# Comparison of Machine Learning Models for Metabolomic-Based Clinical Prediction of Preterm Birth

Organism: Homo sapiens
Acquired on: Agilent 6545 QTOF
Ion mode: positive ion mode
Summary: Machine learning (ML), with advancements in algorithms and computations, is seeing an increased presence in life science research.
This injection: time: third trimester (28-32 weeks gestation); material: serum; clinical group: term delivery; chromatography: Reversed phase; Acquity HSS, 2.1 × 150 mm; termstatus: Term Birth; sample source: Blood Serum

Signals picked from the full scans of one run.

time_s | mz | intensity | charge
109 | 89.059 | 1.2e3 | -
109 | 95.527 | 6.1e2 | -
109 | 155.050 | 1.1e3 | -
110 | 275.109 | 1.9e3 | -
110 | 168.122 | 1.5e3 | -
111 | 255.083 | 4.7e3 | -
112 | 293.146 | 2.3e3 | -
112 | 125.068 | 6.8e2 | -
112 | 176.127 | 7.9e2 | -
113 | 303.104 | 8.1e2 | -
113 | 152.068 | 2.3e3 | -
113 | 103.086 | 6.7e2 | -
114 | 210.073 | 2.7e3 | -
114 | 269.112 | 9.9e2 | -
114 | 276.131 | 7.5e2 | -
114 | 260.081 | 6.4e2 | -
114 | 154.084 | 7.5e2 | -
114 | 124.544 | 6.7e2 | -
114 | 116.016 | 4.1e3 | -
114 | 137.998 | 1.4e3 | -
114 | 196.094 | 1.3e3 | -
114 | 149.037 | 1.0e3 | -
114 | 227.052 | 7.9e2 | -
115 | 157.046 | 1.5e3 | -
115 | 220.100 | 6.7e2 | -
115 | 87.924 | 7.1e2 | -
116 | 167.056 | 7.2e2 | -
116 | 184.094 | 1.8e3 | -
116 | 182.985 | 1.4e3 | -
118 | 181.058 | 1.7e3 | -
118 | 139.033 | 2.7e3 | -
118 | 113.523 | 1.8e3 | -
118 | 223.082 | 1.7e3 | -
118 | 90.091 | 1.4e3 | -
118 | 93.010 | 9.0e2 | -
118 | 159.076 | 8.2e2 | -
118 | 245.063 | 7.5e2 | -
118 | 100.075 | 2.1e3 | -
118 | 167.002 | 1.0e3 | -
118 | 217.038 | 9.5e2 | -
118 | 277.058 | 9.2e2 | -
118 | 172.133 | 6.9e2 | -
118 | 240.082 | 9.3e2 | -
118 | 231.017 | 7.0e2 | -
119 | 204.123 | 3.2e3 | -
119 | 273.093 | 1.5e3 | -
119 | 247.072 | 1.1e3 | -
119 | 235.136 | 1.0e3 | -
120 | 141.072 | 2.2e3 | -
120 | 182.078 | 1.5e3 | -
120 | 239.077 | 4.3e3 | -
120 | 261.059 | 1.3e3 | -
120 | 183.062 | 1.8e3 | -
121 | 159.529 | 1.1e3 | -
121 | 321.140 | 1.0e3 | -
121 | 185.040 | 1.1e3 | -
122 | 253.117 | 1.2e3 | -
122 | 262.127 | 1.2e3 | -
123 | 201.073 | 1.8e3 | -
123 | 83.085 | 8.1e2 | -
124 | 198.989 | 6.4e2 | -
124 | 188.128 | 1.2e3 | -
124 | 88.075 | 7.3e2 | -
124 | 122.096 | 1.6e3 | -
124 | 144.048 | 1.6e3 | -
125 | 199.057 | 4.8e3 | 1
126 | 158.027 | 8.1e2 | -
127 | 198.073 | 1.7e3 | -
127 | 272.134 | 1.3e3 | -
127 | 216.048 | 7.4e2 | -
127 | 68.993 | 4.7e3 | -
128 | 156.027 | 6.5e2 | -
128 | 97.969 | 1.2e3 | -
128 | 106.004 | 8.1e2 | -
129 | 242.099 | 6.1e2 | -
129 | 156.063 | 2.6e3 | -
130 | 168.063 | 1.9e3 | -
130 | 187.094 | 8.9e2 | -
130 | 210.112 | 8.1e2 | -
130 | 163.034 | 7.3e2 | -
130 | 172.075 | 7.2e2 | -
131 | 162.091 | 1.7e3 | -
131 | 227.052 | 1.4e3 | -
131 | 191.078 | 1.4e3 | -
131 | 210.073 | 1.4e3 | -
131 | 101.060 | 1.3e3 | -
132 | 186.074 | 6.9e2 | -
132 | 259.078 | 1.7e3 | -
133 | 267.133 | 2.2e3 | 1
133 | 166.048 | 1.1e3 | -
133 | 277.065 | 1.6e3 | -
133 | 98.518 | 1.7e3 | -
133 | 136.028 | 1.1e3 | -
133 | 240.083 | 1.1e3 | -
134 | 299.047 | 1.8e3 | -
134 | 212.000 | 9.9e2 | -
134 | 124.028 | 4.6e3 | -
134 | 139.036 | 4.5e3 | -
134 | 157.047 | 4.2e3 | 1
134 | 247.048 | 3.5e3 | 1
134 | 137.060 | 6.2e2 | -
134 | 90.008 | 7.2e2 | -
135 | 204.123 | 2.9e3 | -
135 | 158.117 | 8.7e2 | -
135 | 98.059 | 7.0e2 | -
136 | 171.062 | 3.5e3 | -
136 | 275.109 | 2.2e3 | -
136 | 113.059 | 6.2e2 | -
137 | 122.964 | 1.6e3 | -
137 | 183.062 | 1.2e3 | -
138 | 247.128 | 1.1e3 | -
138 | 180.063 | 1.0e3 | -
138 | 143.067 | 4.1e3 | 1
139 | 214.118 | 1.3e3 | -
139 | 182.091 | 6.3e2 | -
139 | 158.081 | 6.9e2 | -
140 | 203.088 | 2.5e3 | -
140 | 152.069 | 1.3e3 | -
141 | 156.063 | 3.2e3 | -
141 | 186.956 | 8.2e2 | -
141 | 127.039 | 7.3e2 | -
142 | 242.099 | 7.7e2 | -
142 | 149.020 | 1.5e3 | -
142 | 155.068 | 7.4e2 | -
144 | 188.127 | 1.2e3 | -
144 | 334.172 | 7.9e2 | -
144 | 104.008 | 1.1e3 | -
145 | 130.086 | 4.5e3 | 1
145 | 278.098 | 7.7e2 | -
145 | 111.091 | 2.5e3 | -
145 | 305.085 | 1.2e3 | -
145 | 229.104 | 7.4e2 | -
146 | 157.096 | 4.4e3 | -
146 | 228.969 | 6.4e2 | -
146 | 275.109 | 2.6e3 | 1
146 | 61.007 | 1.3e3 | -
147 | 202.143 | 3.8e3 | 1
147 | 224.126 | 7.5e2 | -
147 | 210.094 | 6.7e2 | -
147 | 223.082 | 1.1e3 | -
147 | 279.100 | 7.8e2 | -
147 | 163.034 | 3.0e3 | -
147 | 136.075 | 9.2e2 | -
148 | 192.065 | 9.8e2 | -
148 | 226.105 | 6.8e2 | -
148 | 177.948 | 6.6e2 | -
148 | 235.136 | 2.0e3 | -
148 | 215.052 | 8.7e2 | -
149 | 187.094 | 4.0e3 | 1
149 | 219.083 | 9.5e2 | -
149 | 256.115 | 8.1e2 | -
149 | 169.047 | 3.2e3 | -
151 | 172.096 | 1.4e3 | -
151 | 282.118 | 1.5e3 | -
152 | 243.083 | 1.6e3 | -
152 | 118.065 | 1.4e3 | -
152 | 257.098 | 7.2e2 | -
152 | 119.073 | 1.5e3 | -
152 | 167.067 | 2.9e3 | -
152 | 296.079 | 6.9e2 | -
152 | 148.075 | 6.3e2 | -
153 | 210.050 | 3.0e3 | -
153 | 225.123 | 9.5e2 | -
153 | 105.044 | 7.1e2 | -
153 | 279.130 | 7.0e2 | -
153 | 77.038 | 3.2e3 | -
153 | 191.078 | 9.4e2 | -
153 | 310.127 | 8.7e2 | -
153 | 91.054 | 3.9e3 | -
153 | 93.070 | 2.0e3 | -
153 | 105.070 | 1.2e3 | -
154 | 185.078 | 4.2e3 | -
154 | 102.046 | 1.9e3 | -
154 | 250.038 | 1.2e3 | -
154 | 283.164 | 1.0e3 | -
154 | 328.138 | 2.2e3 | -
155 | 175.107 | 2.6e3 | -
155 | 98.059 | 7.4e2 | -
155 | 216.084 | 1.3e3 | -
156 | 118.046 | 1.2e3 | -
156 | 189.043 | 2.5e3 | -
156 | 92.535 | 1.0e3 | -
157 | 87.080 | 8.5e2 | -
157 | 229.068 | 2.5e3 | -
159 | 187.057 | 7.7e2 | -
159 | 240.101 | 6.4e2 | -
160 | 199.057 | 4.2e3 | 1
160 | 203.052 | 2.6e3 | -
160 | 228.091 | 1.6e3 | -
160 | 211.057 | 7.3e2 | -
161 | 173.080 | 2.0e3 | -
161 | 114.091 | 9.0e2 | -
162 | 204.123 | 4.1e3 | 1
162 | 261.059 | 2.6e3 | -
162 | 239.077 | 1.3e3 | -
162 | 90.091 | 1.7e3 | -
165 | 180.101 | 1.0e3 | -
165 | 187.094 | 1.8e3 | -
165 | 231.083 | 1.1e3 | -
165 | 181.084 | 8.1e2 | -
166 | 326.243 | 8.1e2 | -
166 | 186.073 | 1.8e3 | -
166 | 166.048 | 6.1e2 | -
167 | 120.531 | 9.9e2 | -
167 | 205.044 | 2.6e3 | -
167 | 195.063 | 8.5e2 | -
167 | 146.041 | 6.6e2 | -
168 | 261.120 | 1.8e3 | -
168 | 233.099 | 6.2e2 | -
168 | 240.122 | 9.8e2 | -
168 | 169.083 | 6.9e2 | -
169 | 164.068 | 1.3e3 | -
169 | 295.127 | 1.1e3 | -
169 | 194.117 | 7.3e2 | -
169 | 193.094 | 7.2e2 | -
169 | 334.172 | 2.1e3 | 1
169 | 185.041 | 1.6e3 | -
169 | 226.105 | 8.2e2 | -
169 | 107.966 | 6.2e2 | -
170 | 224.126 | 1.6e3 | 1
170 | 164.920 | 9.0e2 | -
170 | 307.161 | 1.1e3 | -
170 | 155.118 | 7.6e2 | -
170 | 216.123 | 2.8e3 | 1
171 | 321.141 | 2.4e3 | 1
171 | 299.159 | 1.0e3 | -
171 | 185.078 | 3.3e3 | -
171 | 320.157 | 2.6e3 | -
171 | 240.083 | 7.8e2 | -
171 | 284.111 | 8.3e2 | -
172 | 147.052 | 1.6e3 | -
172 | 123.091 | 1.5e3 | -
172 | 182.078 | 1.2e3 | -
172 | 158.002 | 2.0e3 | -
173 | 201.073 | 4.0e3 | 1
173 | 215.088 | 2.3e3 | -
173 | 197.078 | 1.9e3 | -
173 | 152.107 | 6.4e2 | -
173 | 171.062 | 3.9e3 | -
174 | 211.093 | 1.6e3 | -
174 | 224.090 | 1.0e3 | -
174 | 319.138 | 9.4e2 | -
174 | 178.122 | 8.4e2 | -
174 | 274.163 | 6.5e2 | -
174 | 212.128 | 1.1e3 | -
174 | 170.078 | 9.0e2 | -
174 | 156.102 | 8.5e2 | -
174 | 137.045 | 8.2e2 | -
174 | 228.085 | 6.3e2 | -
174 | 200.071 | 1.6e3 | -
174 | 133.099 | 7.7e2 | -
175 | 289.124 | 8.9e2 | -
175 | 199.057 | 7.3e2 | -
175 | 302.146 | 1.5e3 | -
176 | 259.074 | 2.6e3 | 1
176 | 222.079 | 1.7e3 | -
176 | 184.169 | 1.6e3 | -
176 | 555.275 | 6.6e2 | -
176 | 164.068 | 1.3e3 | -
176 | 172.133 | 7.9e2 | -
177 | 219.053 | 1.7e3 | -
177 | 87.028 | 7.6e2 | -
177 | 212.148 | 9.1e2 | -
177 | 233.076 | 1.4e3 | -
178 | 117.540 | 1.0e3 | -
178 | 296.064 | 9.9e2 | -
179 | 181.047 | 1.5e3 | -
179 | 116.070 | 1.2e3 | -
179 | 379.710 | 3.4e3 | 2
179 | 188.031 | 2.7e3 | -
179 | 138.053 | 2.3e3 | -
179 | 125.107 | 7.7e2 | -
179 | 264.613 | 6.7e2 | -
179 | 242.099 | 1.4e3 | -
179 | 273.093 | 1.0e3 | -
180 | 147.030 | 2.1e3 | -
180 | 176.068 | 6.6e2 | -
180 | 437.310 | 1.2e3 | 1
180 | 244.128 | 8.4e2 | -
180 | 138.091 | 8.0e2 | -
180 | 228.120 | 1.7e3 | -
180 | 122.096 | 7.8e2 | -
181 | 214.143 | 7.0e2 | -
181 | 121.520 | 1.1e3 | -
181 | 223.106 | 1.0e3 | -
181 | 180.063 | 2.0e3 | -
181 | 207.023 | 1.4e3 | -
181 | 101.007 | 1.1e3 | -
181 | 249.063 | 7.4e2 | -
181 | 195.062 | 6.3e2 | -
182 | 291.131 | 6.6e2 | -
182 | 305.119 | 6.3e2 | -
182 | 203.088 | 1.7e3 | -
182 | 218.137 | 1.5e3 | -
182 | 173.078 | 1.2e3 | -
182 | 289.124 | 8.9e2 | -
183 | 146.117 | 6.5e2 | -
183 | 110.059 | 6.3e2 | -
183 | 257.149 | 8.0e2 | -
183 | 233.157 | 6.5e2 | -
184 | 238.106 | 1.4e3 | -
184 | 192.063 | 1.2e3 | -
184 | 170.118 | 2.7e3 | -
184 | 201.073 | 2.6e3 | -
184 | 170.081 | 1.4e3 | -
185 | 257.098 | 2.8e3 | 1
185 | 151.039 | 2.0e3 | -
185 | 215.088 | 1.9e3 | -
185 | 130.526 | 2.8e3 | -
185 | 271.040 | 2.2e3 | -
185 | 279.131 | 1.2e3 | -
185 | 293.146 | 9.3e2 | -
185 | 265.023 | 8.6e2 | -
185 | 190.046 | 6.7e2 | -
185 | 110.012 | 1.6e3 | -
185 | 156.037 | 9.9e2 | -
186 | 176.073 | 1.5e3 | -
186 | 239.088 | 1.0e3 | -
186 | 144.102 | 8.8e2 | -
186 | 189.074 | 6.1e2 | -
186 | 319.162 | 2.5e3 | 1
186 | 169.097 | 1.6e3 | -
186 | 212.090 | 8.4e2 | -
186 | 276.143 | 7.2e2 | -
187 | 163.034 | 7.3e2 | -
187 | 201.109 | 1.6e3 | -
187 | 225.110 | 8.3e2 | -
187 | 432.216 | 9.2e2 | -
188 | 172.133 | 1.4e3 | -
189 | 219.053 | 4.2e3 | 1
189 | 251.055 | 1.4e3 | -
189 | 170.996 | 6.5e2 | -
189 | 87.028 | 1.7e3 | -
189 | 224.127 | 9.2e2 | -
189 | 224.089 | 1.3e3 | -
189 | 124.075 | 7.0e2 | -
190 | 183.063 | 3.1e3 | -
190 | 107.541 | 1.2e3 | -
190 | 244.087 | 7.9e2 | -
190 | 133.051 | 6.9e2 | -
190 | 225.119 | 9.4e2 | -
190 | 329.203 | 2.9e3 | 1
191 | 367.230 | 2.6e3 | 1
191 | 227.138 | 2.6e3 | -
191 | 106.041 | 1.3e3 | -
191 | 272.134 | 6.5e2 | -
191 | 156.102 | 4.7e3 | -
191 | 173.128 | 1.5e3 | -
191 | 126.555 | 1.4e3 | -
191 | 257.080 | 7.7e2 | -
191 | 213.073 | 4.2e3 | 1
191 | 225.114 | 9.2e2 | -
191 | 149.057 | 7.4e2 | -
192 | 247.114 | 1.5e3 | -
192 | 242.100 | 1.1e3 | -
192 | 128.107 | 7.2e2 | -
192 | 146.117 | 2.1e3 | -
192 | 185.128 | 4.8e3 | 1
192 | 100.112 | 1.2e3 | -
192 | 126.055 | 1.0e3 | -
192 | 255.133 | 7.7e2 | -
193 | 287.109 | 1.2e3 | -
193 | 126.091 | 7.6e2 | -
193 | 193.084 | 6.9e2 | -
193 | 221.089 | 2.2e3 | -
193 | 267.141 | 1.2e3 | -
193 | 145.035 | 9.3e2 | -
194 | 168.100 | 1.0e3 | -
194 | 208.094 | 1.9e3 | -
195 | 214.143 | 1.8e3 | -
195 | 143.070 | 1.5e3 | -
195 | 334.172 | 7.1e2 | -
195 | 261.121 | 2.7e3 | -
195 | 165.052 | 8.3e2 | -
196 | 249.065 | 8.0e2 | -
196 | 105.525 | 6.6e2 | -
196 | 276.143 | 2.7e3 | 1
196 | 201.073 | 2.6e3 | -
196 | 165.112 | 1.6e3 | -
196 | 303.140 | 1.3e3 | -
196 | 491.655 | 1.3e3 | 2
196 | 102.033 | 7.1e2 | -
196 | 131.036 | 6.8e2 | -
197 | 404.214 | 3.9e3 | 1
197 | 244.128 | 2.6e3 | 1
197 | 260.110 | 1.9e3 | -
197 | 153.051 | 1.2e3 | -
197 | 164.068 | 9.3e2 | -
197 | 472.681 | 6.6e2 | 2
197 | 199.064 | 3.0e3 | -
197 | 169.060 | 2.2e3 | -
197 | 175.034 | 1.8e3 | -
197 | 335.157 | 7.0e2 | -
198 | 276.180 | 2.0e3 | -
198 | 189.075 | 1.9e3 | -
198 | 255.083 | 6.3e2 | -
198 | 211.093 | 3.3e3 | -
198 | 250.104 | 1.5e3 | -
198 | 238.104 | 9.8e2 | -
198 | 209.078 | 2.4e3 | 1
